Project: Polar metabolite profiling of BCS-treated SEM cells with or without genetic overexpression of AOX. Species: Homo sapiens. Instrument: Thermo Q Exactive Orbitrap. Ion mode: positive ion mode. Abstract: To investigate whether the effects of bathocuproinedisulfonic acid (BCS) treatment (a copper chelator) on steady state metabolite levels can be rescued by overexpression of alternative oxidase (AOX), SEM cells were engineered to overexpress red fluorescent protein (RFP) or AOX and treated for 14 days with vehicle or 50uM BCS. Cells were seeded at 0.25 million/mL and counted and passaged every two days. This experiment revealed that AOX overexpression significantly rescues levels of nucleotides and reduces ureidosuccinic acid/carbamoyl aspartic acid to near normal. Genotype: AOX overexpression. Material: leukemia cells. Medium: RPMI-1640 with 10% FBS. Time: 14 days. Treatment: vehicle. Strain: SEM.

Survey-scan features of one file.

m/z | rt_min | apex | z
384.293 | 2.57 | 3.6e4 | -
181.026 | 2.59 | 5.1e5 | -
172.096 | 2.59 | 2.5e5 | -
124.075 | 2.59 | 2.5e5 | -
214.107 | 2.59 | 1.9e5 | -
198.052 | 2.59 | 1.4e5 | -
222.052 | 2.59 | 1.3e5 | -
227.175 | 2.59 | 6.4e4 | -
239.078 | 2.59 | 5.8e4 | -
360.361 | 2.59 | 4.2e4 | -
127.086 | 2.59 | 4.0e4 | -
168.084 | 2.62 | 2.3e5 | -
169.097 | 2.62 | 1.8e5 | -
123.091 | 2.62 | 6.8e4 | -
302.195 | 2.62 | 5.7e4 | -
141.066 | 2.62 | 4.8e4 | -
179.063 | 2.62 | 4.3e4 | -
199.096 | 2.64 | 1.2e5 | -
262.200 | 2.64 | 1.1e5 | -
206.138 | 2.64 | 7.7e4 | -
169.133 | 2.67 | 1.1e5 | -
297.106 | 2.67 | 5.4e4 | -
116.107 | 2.67 | 5.3e4 | -
102.091 | 2.70 | 4.3e4 | -
210.012 | 2.72 | 1.2e5 | -
73.065 | 2.72 | 5.9e4 | -
194.080 | 2.72 | 5.1e4 | -
254.107 | 2.72 | 4.9e4 | -
208.015 | 2.75 | 3.2e5 | -
333.333 | 2.75 | 8.7e4 | -
299.950 | 2.75 | 6.9e4 | -
258.096 | 2.75 | 6.8e4 | -
368.423 | 2.75 | 5.5e4 | -
187.082 | 2.75 | 5.4e4 | -
263.041 | 2.75 | 5.4e4 | -
451.067 | 2.75 | 5.0e4 | -
708.504 | 2.75 | 4.7e4 | -
127.050 | 2.77 | 2.6e5 | -
255.074 | 2.77 | 7.0e4 | -
229.070 | 2.77 | 6.6e4 | -
